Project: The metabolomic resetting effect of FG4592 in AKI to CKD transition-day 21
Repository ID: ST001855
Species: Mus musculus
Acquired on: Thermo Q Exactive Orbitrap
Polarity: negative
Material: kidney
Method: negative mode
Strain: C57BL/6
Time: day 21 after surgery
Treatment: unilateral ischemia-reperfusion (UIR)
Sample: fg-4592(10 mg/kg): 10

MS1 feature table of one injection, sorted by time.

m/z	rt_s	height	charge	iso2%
145.049	51	1.1e5	-	-
428.838	51	5.2e4	-	-
209.934	52	4.1e4	-	-
138.027	52	3.4e4	-	-
152.045	52	2.7e4	-	-
144.065	53	2.3e5	-	-
173.081	53	6.2e4	-	-
194.896	53	5.4e4	-	-
134.046	53	4.9e5	-	-
158.081	53	4.0e5	-	-
121.028	53	4.0e5	-	-
117.018	53	2.5e5	-	-
91.002	53	1.4e5	-	-
286.081	53	2.6e4	-	-
173.117	53	3.8e4	-	-
144.065	54	2.1e5	-	-
180.059	55	3.4e4	-	-
171.946	56	4.5e4	-	-
152.045	56	2.8e4	-	-
136.890	56	3.9e5	-	-
287.166	57	3.9e4	-	-
161.023	57	3.3e4	-	-
114.933	58	1.1e5	-	-
191.034	59	1.8e5	-	-
144.065	60	2.2e5	-	-
194.898	60	6.0e4	-	-
197.902	60	4.8e4	-	-
142.050	61	3.1e5	-	-
273.891	61	6.0e4	-	-
267.073	61	4.3e4	-	-
134.046	62	3.6e5	-	-
144.065	63	1.9e5	-	-
82.953	63	2.8e4	-	-
104.034	64	1.7e5	-	-
404.095	64	5.6e4	-	-
342.045	64	5.3e4	-	-
418.956	64	4.9e4	-	-
432.971	64	3.5e4	-	-
155.009	64	2.7e4	-	-
419.988	65	5.6e5	1	4
302.052	65	5.1e5	1	-
240.051	65	8.3e4	-	-
363.069	65	6.4e4	-	-
194.896	65	6.4e4	-	-
214.859	65	3.6e4	-	-
417.994	65	3.5e4	-	-
345.058	65	3.4e4	-	-
502.014	65	2.8e4	-	-
216.853	65	3.1e5	-	-
294.831	65	2.8e5	1	9
217.853	65	7.8e4	-	-
286.934	65	7.4e4	-	-
316.890	65	5.4e4	-	-
261.025	65	4.3e4	-	-
372.809	65	4.3e4	-	-
145.061	65	4.0e4	-	-
424.037	65	3.3e4	-	-
87.007	66	4.3e5	-	-
388.994	66	1.3e5	-	-
233.030	66	6.5e4	-	-
364.877	66	5.4e4	-	-
292.837	66	2.6e4	-	-
372.971	66	3.2e5	-	-
331.958	66	1.0e5	-	-
368.999	66	7.7e4	-	-
371.975	66	6.5e4	-	-
160.039	66	6.4e4	-	-
85.028	66	6.2e4	-	-
226.986	66	6.1e4	-	-
277.002	66	5.9e4	-	-
272.935	66	5.3e4	-	-
376.100	66	4.7e4	-	-
235.046	66	3.5e4	-	-
338.989	67	5.6e5	1	11
289.068	67	4.7e5	1	-
338.997	67	3.1e5	1	19
196.975	67	2.5e5	-	-
238.986	67	2.0e5	-	-
293.998	67	1.5e5	-	-
140.985	67	1.2e5	-	-
271.058	67	1.1e5	-	-
438.922	67	1.0e5	-	-
241.002	67	9.1e4	-	-
157.013	67	8.9e4	-	-
289.998	67	8.2e4	-	-
246.008	67	7.3e4	-	-
131.070	67	5.6e4	-	-
303.084	67	4.7e4	-	-
184.954	69	5.9e5	-	-
290.945	69	5.8e5	-	-
210.991	69	4.1e5	-	-
175.024	69	4.1e5	1	-
266.901	69	3.1e5	-	-
391.033	69	2.6e5	-	-
353.005	69	1.3e5	-	-
363.034	69	1.2e5	-	-
388.066	69	1.1e5	-	-
631.058	69	1.0e5	-	-
457.024	69	9.7e4	-	-
365.054	69	7.6e4	-	-
140.964	69	3.8e4	-	-
228.944	69	3.6e4	-	-
241.119	69	3.0e4	-	-
145.086	69	2.8e4	-	-
166.974	70	3.2e5	-	-
161.008	70	4.1e4	-	-
117.018	71	4.9e5	-	-
308.063	71	3.5e5	-	-
521.984	71	3.1e5	-	-
272.000	71	2.9e5	-	-
275.089	71	2.4e5	-	-
145.013	71	2.2e5	-	-
366.027	73	4.8e5	-	-
88.986	73	4.7e5	-	-
429.028	73	4.4e5	-	-
112.985	73	3.0e5	-	-
138.969	73	2.4e5	-	-
116.982	73	2.1e5	-	-
118.997	73	1.2e5	-	-
223.046	73	8.4e4	-	-
160.024	73	3.5e4	-	-
296.045	74	4.8e5	-	-
204.998	74	4.0e5	-	-
207.014	74	3.5e5	-	-
152.985	74	2.2e5	-	-
174.040	74	1.7e5	-	-
254.982	74	1.3e5	-	-
152.001	74	1.2e5	-	-
274.094	74	1.1e5	-	-
366.107	74	9.0e4	-	-
156.029	74	7.9e4	-	-
189.003	74	7.4e4	-	-
304.068	74	7.0e4	-	-
168.990	74	6.2e4	-	-
313.045	74	5.7e4	-	-
443.044	74	5.1e4	-	-
261.073	76	4.7e5	-	-
224.023	76	3.7e5	-	-
306.939	76	3.6e5	-	-
174.946	76	2.8e5	-	-
113.023	76	1.8e5	-	-
281.055	76	1.6e5	-	-
190.017	77	4.7e5	-	-
112.039	77	4.2e5	-	-
441.028	77	3.8e5	-	-
387.054	77	2.5e5	-	-
147.042	79	5.2e5	-	-
403.113	79	4.9e5	-	-
273.039	79	4.4e5	-	-
307.078	79	1.8e5	-	-
170.045	79	1.1e5	-	-
260.078	79	5.8e4	-	-
203.067	80	4.8e5	-	-
218.066	80	4.7e5	-	-
406.076	80	4.7e5	-	-
176.055	80	4.4e5	-	-
158.045	80	4.3e5	-	-
239.034	80	3.2e5	-	-
394.068	80	2.9e5	-	-
260.089	80	2.7e5	-	-
267.072	80	2.6e5	-	-
288.997	80	2.5e5	-	-
393.048	80	2.5e5	-	-
159.029	80	1.3e5	-	-
284.045	80	1.3e5	-	-
174.076	80	6.8e4	-	-
439.013	80	6.1e4	-	-
136.027	80	3.9e4	-	-
177.040	81	5.3e5	-	-
103.002	81	4.9e5	-	-
114.018	81	4.8e5	-	-
245.077	81	4.4e5	-	-
85.028	81	4.2e5	-	-
235.057	81	2.0e5	-	-
306.083	81	1.7e5	-	-
172.060	83	3.4e5	-	-
180.066	83	2.1e5	-	-
298.024	83	2.0e5	-	-
316.035	83	2.0e5	-	-
102.018	83	1.8e5	-	-
260.125	83	1.7e5	-	-
148.006	84	3.4e5	-	-
200.056	84	3.3e5	-	-
411.020	84	1.5e5	-	-
141.018	84	1.1e5	-	-
293.100	86	5.8e5	-	-
290.089	86	4.8e5	-	-
202.071	86	3.5e5	-	-
294.029	86	3.0e5	-	-
323.146	86	1.8e5	-	-
126.018	86	1.6e5	-	-
307.115	88	5.5e5	-	-
308.043	88	5.1e5	-	-
427.905	88	4.9e5	-	-
156.027	88	4.7e5	-	-
92.673	88	2.4e5	-	-
171.026	90	5.4e5	-	-
199.069	90	3.4e5	-	-
250.093	90	3.3e5	-	-
172.985	90	3.2e5	-	-
